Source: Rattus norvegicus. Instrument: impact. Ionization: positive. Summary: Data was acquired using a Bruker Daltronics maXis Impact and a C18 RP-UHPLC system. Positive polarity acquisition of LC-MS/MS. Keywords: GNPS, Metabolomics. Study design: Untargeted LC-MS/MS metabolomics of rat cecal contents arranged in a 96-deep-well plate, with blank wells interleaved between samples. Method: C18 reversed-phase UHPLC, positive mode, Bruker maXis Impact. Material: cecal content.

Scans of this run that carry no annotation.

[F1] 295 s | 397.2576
<mzs>131.086 159.116 225.047 379.249 395.242 397.258</mzs>
<intensities>43 55 70 113 334 999</intensities>

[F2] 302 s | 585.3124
<mzs>157.062 194.047 227.139 249.041 319.120 369.074 373.236 387.084 414.159 439.152 457.161 509.231 527.241 528.245</mzs>
<intensities>999 100 170 122 203 124 98 113 97 292 255 104 268 76</intensities>

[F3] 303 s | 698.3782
<mzs>157.062 158.065 194.047 227.140 342.152 369.073 377.191 377.693 439.152 440.156 457.162 509.230 527.240 528.243</mzs>
<intensities>999 83 85 403 82 90 211 81 356 73 324 253 430 118</intensities>

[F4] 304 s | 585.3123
<mzs>86.096 157.061 227.140 249.040 319.120 369.073 373.233 387.082 414.153 439.149 457.161 509.235 527.237 528.239</mzs>
<intensities>82 999 206 133 261 169 175 78 148 283 286 76 140 88</intensities>

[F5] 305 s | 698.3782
<mzs>157.062 158.066 194.045 227.141 329.185 330.188 377.191 377.693 439.153 457.162 458.165 509.233 527.240 528.245</mzs>
<intensities>999 100 134 458 744 145 205 108 420 439 102 291 470 157</intensities>

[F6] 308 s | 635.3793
<mzs>327.170 329.185 330.188</mzs>
<intensities>130 999 243</intensities>

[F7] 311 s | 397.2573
<mzs>145.100 147.116 157.059 200.085 243.087 249.043 281.230 299.237 366.302 377.233 378.232 379.240 395.243 397.258</mzs>
<intensities>29 36 39 25 29 36 29 24 24 72 44 52 268 999</intensities>

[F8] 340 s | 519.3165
<mzs>447.294 448.301 449.295 519.316</mzs>
<intensities>482 146 27 999</intensities>

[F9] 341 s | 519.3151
<mzs>447.294 448.300 449.303 517.348 519.315</mzs>
<intensities>562 137 36 32 999</intensities>

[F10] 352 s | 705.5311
<mzs>149.135 163.150 177.163 257.227 273.224 291.235 317.249 318.255 333.247 335.260 336.261 353.271 373.239 375.252</mzs>
<intensities>267 115 136 131 98 118 999 268 134 950 209 115 122 291</intensities>

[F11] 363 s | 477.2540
<mzs>413.240 431.249 432.251 449.259 450.262 451.265</mzs>
<intensities>79 346 95 999 292 49</intensities>

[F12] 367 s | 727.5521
<mzs>161.134 221.155 281.229 299.241 317.249 333.246 335.260 336.262 339.266 357.282 358.285 374.239 375.292</mzs>
<intensities>92 55 41 108 172 90 747 222 49 999 186 40 44</intensities>

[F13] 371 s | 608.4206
<mzs>149.136 161.133 180.104 355.264 357.283 358.283 413.234 431.251 432.252 447.241 448.250 449.257 450.258 467.267</mzs>
<intensities>72 146 70 79 999 251 158 367 87 253 66 554 129 69</intensities>

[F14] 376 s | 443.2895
<mzs>107.088 119.087 123.118 133.101 135.083 135.118 147.116 157.100 159.120 161.133 187.152 235.111 427.317 443.290</mzs>
<intensities>71 100 102 135 113 150 82 69 65 102 68 65 60 999</intensities>

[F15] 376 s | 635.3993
<mzs>245.172 355.264 357.279 358.276 413.268 563.379 564.381 635.401</mzs>
<intensities>14 14 24 15 16 133 45 999</intensities>

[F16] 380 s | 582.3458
<mzs>146.061 174.058 175.059 192.069 193.069 208.063 355.259 357.279 431.252 447.251 449.264 561.311 563.325 579.338</mzs>
<intensities>999 640 56 583 73 102 133 52 56 103 66 66 107 79</intensities>

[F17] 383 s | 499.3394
<mzs>93.071 455.195 497.322 499.343</mzs>
<intensities>54 43 183 999</intensities>

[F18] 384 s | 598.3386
<mzs>140.069 145.102 146.061 162.056 163.057 180.105 190.052 191.056 208.061 209.066 353.203 355.267 356.269 371.212</mzs>
<intensities>46 52 502 758 54 168 699 82 999 73 44 776 209 79</intensities>

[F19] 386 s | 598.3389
<mzs>146.060 147.063 159.120 162.056 163.058 180.103 190.051 191.053 208.061 209.067 245.158 337.253 355.264 356.270</mzs>
<intensities>407 46 46 905 109 83 581 81 999 108 47 48 750 230</intensities>

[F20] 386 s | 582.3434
<mzs>146.061 147.065 162.056 174.056 175.063 190.052 192.067 193.072 208.062 355.267 579.361</mzs>
<intensities>999 139 78 572 74 59 693 97 62 181 48</intensities>

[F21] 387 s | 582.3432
<mzs>146.061 147.064 162.056 174.056 175.059 190.052 192.066 193.070 337.260 355.266 357.281</mzs>
<intensities>999 99 78 562 58 45 666 88 41 144 42</intensities>

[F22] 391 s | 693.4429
<mzs>621.420 622.425 691.380 693.440</mzs>
<intensities>78 25 27 999</intensities>

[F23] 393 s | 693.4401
<mzs>621.422 622.436 693.442</mzs>
<intensities>135 32 999</intensities>

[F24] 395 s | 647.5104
<mzs>81.068 109.104 123.115 137.134 155.107 243.208 261.191 261.222 262.231 279.235 280.235 297.245 298.245 357.281</mzs>
<intensities>45 51 72 51 52 48 43 310 78 999 240 335 76 132</intensities>

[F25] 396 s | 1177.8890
<mzs>339.270 357.281 358.284 375.291 376.295 785.596 786.599</mzs>
<intensities>47 999 253 191 49 143 75</intensities>

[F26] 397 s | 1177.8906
<mzs>339.270 357.281 358.284 375.291 376.295 785.595 786.599</mzs>
<intensities>50 999 255 174 44 112 60</intensities>

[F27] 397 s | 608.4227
<mzs>215.181 339.270 357.281 358.285 431.247 447.243 449.259 450.263 467.270 468.274</mzs>
<intensities>42 45 999 242 152 87 400 121 222 48</intensities>

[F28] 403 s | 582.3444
<mzs>146.061 147.065 174.056 175.058 192.067 193.070 245.156 355.266 356.268 357.275</mzs>
<intensities>999 97 680 77 953 152 53 744 206 42</intensities>

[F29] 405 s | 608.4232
<mzs>214.052 215.051 275.201 339.272 357.281 358.285 413.248 431.247 447.237 449.260 450.263 467.270 468.273 605.330</mzs>
<intensities>88 44 44 44 999 308 45 155 58 327 102 233 88 74</intensities>

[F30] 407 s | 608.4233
<mzs>140.069 339.266 357.281 358.283 403.272 403.772 413.239 431.251 432.253 449.259 450.265 467.274 468.272 605.334</mzs>
<intensities>45 68 999 244 53 45 59 157 45 577 71 220 51 46</intensities>

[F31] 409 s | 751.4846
<mzs>357.211 357.282 415.275 449.258 679.471 751.484</mzs>
<intensities>30 41 35 30 81 999</intensities>

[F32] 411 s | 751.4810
<mzs>357.288 467.266 679.472 751.486</mzs>
<intensities>43 37 64 999</intensities>

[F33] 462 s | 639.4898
<mzs>321.210 339.222 340.226 357.233 358.238 375.245 376.246 639.490</mzs>
<intensities>72 595 101 999 220 482 72 289</intensities>

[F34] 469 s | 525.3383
<mzs>184.075 467.349 525.335</mzs>
<intensities>91 100 999</intensities>

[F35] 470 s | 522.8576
<mzs>108.086 175.135 184.081 339.221 481.366</mzs>
<intensities>491 392 375 383 999</intensities>

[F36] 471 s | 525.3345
<mzs>117.093 147.118 467.341 505.296 525.336</mzs>
<intensities>81 46 65 58 999</intensities>

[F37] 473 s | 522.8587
<mzs>117.055 175.134</mzs>
<intensities>937 999</intensities>

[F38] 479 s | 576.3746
<mzs>103.038 117.092 131.072 540.367 540.860 576.369</mzs>
<intensities>61 94 54 92 71 999</intensities>

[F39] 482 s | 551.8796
<mzs>117.089 175.134 525.365</mzs>
<intensities>999 877 979</intensities>

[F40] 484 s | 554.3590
<mzs>117.092 175.134 389.216 447.287 525.349 554.358</mzs>
<intensities>30 51 30 36 87 999</intensities>

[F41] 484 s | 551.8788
<mzs>87.047 117.093 175.100 175.134 447.264 505.307 525.349 525.849</mzs>
<intensities>491 845 698 999 875 526 532 709</intensities>

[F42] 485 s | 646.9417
<mzs>115.078 117.092 131.071 189.112 613.420 613.913</mzs>
<intensities>141 204 999 331 428 294</intensities>

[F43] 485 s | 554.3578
<mzs>89.060 175.137 331.175 389.214 447.260 505.300 518.348 525.362 554.356</mzs>
<intensities>31 31 24 20 43 23 21 42 999</intensities>

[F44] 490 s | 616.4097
<mzs>89.059 117.092 131.069 133.086 291.942 331.952 393.982 475.998 477.987 540.011 558.018 613.917</mzs>
<intensities>409 323 540 679 260 445 336 518 583 999 369 293</intensities>

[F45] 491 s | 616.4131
<mzs>117.096 131.071 133.084 175.134 413.981 415.975 455.993 475.993 477.270 477.990 540.005 558.016 613.379</mzs>
<intensities>305 179 218 231 197 250 247 213 222 350 999 474 263</intensities>

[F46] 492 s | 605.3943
<mzs>103.039 117.092 131.072 157.124 175.136 549.331 576.392 605.392</mzs>
<intensities>41 84 56 42 45 34 57 999</intensities>

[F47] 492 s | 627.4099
<mzs>115.077 117.093 131.073 479.997 624.035 625.044 627.406</mzs>
<intensities>50 53 50 41 519 113 999</intensities>

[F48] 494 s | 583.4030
<mzs>117.094 131.073 554.371</mzs>
<intensities>999 879 759</intensities>

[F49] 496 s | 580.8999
<mzs>117.053 117.092 447.263 505.298 554.365 554.874</mzs>
<intensities>390 999 853 434 658 556</intensities>

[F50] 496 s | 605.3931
<mzs>103.044 117.091 576.387 605.392</mzs>
<intensities>46 63 65 999</intensities>

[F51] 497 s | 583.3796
<mzs>87.046 99.080 117.056 117.091 140.070 233.176 389.214 389.252 447.262 505.301 554.372 554.881 563.347 583.381</mzs>
<intensities>20 21 20 60 31 24 41 21 41 35 57 41 32 999</intensities>

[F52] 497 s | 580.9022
<mzs>81.031 117.055 117.093 175.100 175.132 233.177 313.211 331.173 331.210 389.220 447.257 505.307 554.370 563.347</mzs>
<intensities>599 478 984 657 652 565 550 666 376 704 999 632 748 468</intensities>

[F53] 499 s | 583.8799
<mzs>117.056 117.092 175.135 331.214 389.218 390.219 447.257 447.293 505.305 545.368 554.371 554.874 583.880</mzs>
<intensities>87 49 94 46 104 39 55 57 40 40 147 52 999</intensities>

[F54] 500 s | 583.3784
<mzs>117.055 313.167 331.177 389.214 447.259 505.315 554.370 554.872 583.377</mzs>
<intensities>23 23 32 44 42 29 43 38 999</intensities>

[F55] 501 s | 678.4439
<mzs>87.043 117.094 131.071 157.125 175.132 678.440</mzs>
<intensities>74 157 62 78 72 999</intensities>

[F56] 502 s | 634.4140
<mzs>87.045 108.087 117.094 131.072 175.135 598.402 598.904 599.397 634.411</mzs>
<intensities>76 59 53 67 99 81 92 45 999</intensities>

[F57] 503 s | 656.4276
<mzs>117.091 131.072 137.108 175.134 233.177 447.289 477.267 620.921 656.424</mzs>
<intensities>85 53 31 59 36 33 36 34 999</intensities>

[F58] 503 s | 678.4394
<mzs>103.038 117.092 131.073 233.176 678.442</mzs>
<intensities>74 91 47 59 999</intensities>

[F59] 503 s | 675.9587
<mzs>89.061 103.041 115.076 117.092 131.070 133.084 157.123 177.117</mzs>
<intensities>660 491 439 999 348 500 582 352</intensities>

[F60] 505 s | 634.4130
<mzs>103.040 117.093 131.071 175.133 233.176 331.212 375.200 549.332 598.396 605.417 605.911 607.375 608.374 634.413</mzs>
<intensities>28 77 58 28 22 23 26 25 32 32 45 29 29 999</intensities>

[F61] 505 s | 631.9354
<mzs>81.031 99.080 103.040 117.091 131.071 133.086 157.123 175.135 233.182 313.202 371.243 491.279 549.320 607.362</mzs>
<intensities>332 473 410 753 663 671 403 999 444 317 414 339 477 324</intensities>

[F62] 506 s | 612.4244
<mzs>117.091 131.072 175.134 233.174</mzs>
<intensities>895 999 738 596</intensities>

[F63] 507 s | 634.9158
<mzs>117.089 131.073 175.137 186.126 375.198 389.255 549.332 563.391 634.916</mzs>
<intensities>81 86 92 51 66 69 92 47 999</intensities>

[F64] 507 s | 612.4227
<mzs>117.055 117.090 175.134 583.908</mzs>
<intensities>661 999 635 518</intensities>

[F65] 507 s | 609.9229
<mzs>108.086 115.077 117.091 131.072 175.134 389.216 447.297 505.305 576.399 583.396</mzs>
<intensities>520 392 999 445 630 298 350 392 381 336</intensities>

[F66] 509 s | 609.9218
<mzs>87.046 117.058 117.091 131.072 157.107 175.098 175.135 233.179 371.209 447.287 448.260 563.337 583.395 583.907</mzs>
<intensities>451 552 999 415 364 444 761 429 404 501 364 350 703 476</intensities>

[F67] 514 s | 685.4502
<mzs>117.090 157.125 175.131 186.125 233.176 389.250 419.240 685.444</mzs>
<intensities>117 49 99 44 46 38 51 999</intensities>

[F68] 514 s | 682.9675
<mzs>103.040 115.073 117.091 131.069 137.110 175.133 186.126 233.176 361.186 419.215 477.262 593.357 649.441 679.451</mzs>
<intensities>536 365 999 244 295 618 233 236 247 241 275 278 283 368</intensities>

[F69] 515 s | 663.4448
<mzs>117.090 157.123 175.135 233.179 331.213 389.249 447.295 627.432</mzs>
<intensities>999 760 615 615 329 542 491 435</intensities>

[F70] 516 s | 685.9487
<mzs>103.040 117.052 117.092 131.074 175.134 361.182 371.238 477.268 535.324 651.386 685.948</mzs>
<intensities>47 38 145 44 66 66 59 52 50 46 999</intensities>

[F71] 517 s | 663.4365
<mzs>87.045 99.081 108.085 117.091 131.071 175.134 375.199 389.255 433.241 447.299 549.316 607.369 627.423 663.433</mzs>
<intensities>25 26 30 69 32 60 34 45 36 28 38 29 30 999</intensities>

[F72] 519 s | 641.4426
<mzs>99.082 101.095 117.091 131.069 233.178 313.207 447.265</mzs>
<intensities>336 324 999 301 328 297 301</intensities>

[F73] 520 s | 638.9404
<mzs>87.044 115.076 117.055 117.091 131.070 157.126 175.133 186.105 389.214 447.254 505.308 563.335</mzs>
<intensities>453 470 513 955 486 699 999 497 737 535 502 590</intensities>

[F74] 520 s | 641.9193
<mzs>117.092 175.097 175.136 331.175 447.259 574.401 612.421 641.923</mzs>
<intensities>52 44 50 44 103 40 43 999</intensities>

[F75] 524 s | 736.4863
<mzs>103.039 117.092 157.102 175.133 233.179 313.195 447.296 519.262 736.477</mzs>
<intensities>55 116 75 179 55 54 76 54 999</intensities>

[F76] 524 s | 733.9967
<mzs>117.092 157.105 157.127 175.132 233.180 234.181 389.249 505.332</mzs>
<intensities>999 411 248 503 300 256 374 232</intensities>

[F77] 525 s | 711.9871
<mzs>99.078 115.075 117.092 157.125 175.135 389.249 419.237 447.300 651.399 708.464 709.450</mzs>
<intensities>227 442 999 333 575 277 277 277 295 295 233</intensities>

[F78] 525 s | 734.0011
<mzs>99.080 103.039 117.091 157.103 157.123 175.134 186.126 195.147 233.174 389.248 405.215 505.341 579.343 685.466</mzs>
<intensities>454 477 801 397 679 999 324 294 675 290 454 320 385 492</intensities>

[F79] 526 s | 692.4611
<mzs>103.042 117.091 131.071 157.124 231.162 309.285 433.248 549.321 656.432</mzs>
<intensities>908 941 875 999 702 636 735 660 644</intensities>

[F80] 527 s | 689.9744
<mzs>87.044 103.038 108.087 117.090 157.120 175.133 233.175 331.221 389.256 433.253 447.300 491.276 648.933 687.145</mzs>
<intensities>299 369 341 999 355 844 401 352 454 387 271 331 271 352</intensities>

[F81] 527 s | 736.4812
<mzs>99.081 117.093 131.069 463.247 685.448 736.483</mzs>
<intensities>67 71 48 71 57 999</intensities>

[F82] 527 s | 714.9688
<mzs>87.044 99.079 115.075 117.091 157.124 175.134 233.174 389.253 505.324 593.350 651.395 664.454 709.442 714.967</mzs>
<intensities>42 41 62 74 85 58 47 77 79 41 101 43 68 999</intensities>

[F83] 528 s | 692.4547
<mzs>157.122 175.132 233.173 313.194 375.198 389.246 433.243 447.296 549.329 563.381 607.372 656.438 665.417 692.454</mzs>
<intensities>51 59 43 39 55 33 53 65 34 34 61 32 40 999</intensities>

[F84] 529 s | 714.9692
<mzs>103.040 117.092 157.106 157.124 175.133 535.304 593.349 651.389 663.439 663.944 709.448 714.968</mzs>
<intensities>70 179 66 66 58 71 70 62 80 70 68 999</intensities>

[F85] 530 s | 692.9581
<mzs>103.039 115.076 117.090 131.070 157.103 157.122 175.134 233.178 389.255 447.293 549.321 648.433 665.416 692.957</mzs>
<intensities>67 67 149 62 100 88 112 58 62 85 50 43 90 999</intensities>

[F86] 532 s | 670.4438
<mzs>117.054 117.090 175.133 186.125 233.176 389.257 447.256 505.295 621.387 641.436 641.933 670.441</mzs>
<intensities>46 65 108 45 56 37 71 44 54 70 45 999</intensities>

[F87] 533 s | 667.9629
<mzs>117.091 175.095 175.135 233.177 389.216 447.261 447.288 505.303 665.439 665.756</mzs>
<intensities>999 434 595 458 507 595 687 916 390 385</intensities>

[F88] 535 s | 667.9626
<mzs>99.078 117.055 117.092 157.103 157.124 175.135 186.128 233.172 389.209 447.256 447.292 505.293 563.346 665.425</mzs>
<intensities>515 432 999 386 689 651 320 386 466 369 345 533 404 324</intensities>

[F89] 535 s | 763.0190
<mzs>87.045 99.080 117.091 175.132 184.075 186.125 215.162 233.174 389.250 521.296</mzs>
<intensities>356 323 999 409 264 501 307 511 317 267</intensities>

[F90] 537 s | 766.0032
<mzs>87.045 99.082 108.088 115.075 117.091 157.123 175.133 186.126 233.179 389.244 405.208 637.366 695.415 766.001</mzs>
<intensities>115 85 70 61 207 82 105 59 88 63 67 75 62 999</intensities>

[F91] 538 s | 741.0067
<mzs>87.043 99.082 108.086 117.051 117.093 157.123 175.134 233.173 593.354 651.387 692.445 709.442 737.493 739.439</mzs>
<intensities>568 528 519 462 726 700 999 607 489 440 515 537 568 502</intensities>
